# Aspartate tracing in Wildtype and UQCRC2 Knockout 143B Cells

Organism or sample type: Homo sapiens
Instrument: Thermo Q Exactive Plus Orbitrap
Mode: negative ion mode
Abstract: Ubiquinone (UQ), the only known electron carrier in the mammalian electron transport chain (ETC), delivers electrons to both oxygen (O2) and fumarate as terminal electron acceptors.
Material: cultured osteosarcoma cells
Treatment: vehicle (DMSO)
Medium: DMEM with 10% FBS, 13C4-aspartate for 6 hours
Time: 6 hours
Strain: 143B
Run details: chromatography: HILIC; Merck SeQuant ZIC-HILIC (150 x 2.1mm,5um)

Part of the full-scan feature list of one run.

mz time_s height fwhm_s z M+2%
218.094 279 1.7e5 12 - -
157.116 279 7.5e4 7 - -
307.112 279 4.0e4 33 - -
112.970 279 3.4e4 19 - -
208.097 279 2.5e4 14 - -
283.280 279 2.7e4 132 - -
558.310 279 2.3e4 33 1 -
112.050 280 1.4e5 20 - -
204.087 280 7.0e4 26 - -
544.295 280 5.2e4 32 - -
330.086 280 3.2e4 16 - -
227.092 280 3.0e4 33 - -
164.107 280 2.9e4 19 - -
202.071 280 2.3e4 6 - -
399.057 281 2.9e4 33 - -
101.023 282 2.0e5 9 - -
211.170 282 4.1e4 52 - -
129.037 282 2.6e4 16 - -
207.138 282 2.5e4 14 - -
133.049 283 5.6e4 19 - -
125.899 283 4.9e4 6 - -
105.018 283 3.0e4 10 - -
152.070 283 3.0e4 35 - -
115.002 283 2.6e4 7 - -
157.129 285 7.6e4 22 - -
178.086 285 3.3e4 6 - -
116.933 285 2.5e4 17 - -
165.091 285 2.3e4 16 - -
456.235 285 5.6e4 23 - -
72.008 286 4.0e4 20 - -
191.107 286 2.4e4 23 - -
140.034 288 3.0e4 14 - -
183.066 288 2.5e4 6 - -
197.081 288 2.4e4 7 - -
174.055 288 2.4e4 6 - -
405.164 288 1.1e5 12 1 -
132.055 289 2.1e5 6 - -
145.051 289 2.0e5 4 - -
91.029 289 1.4e5 4 - -
120.055 289 1.1e5 6 - -
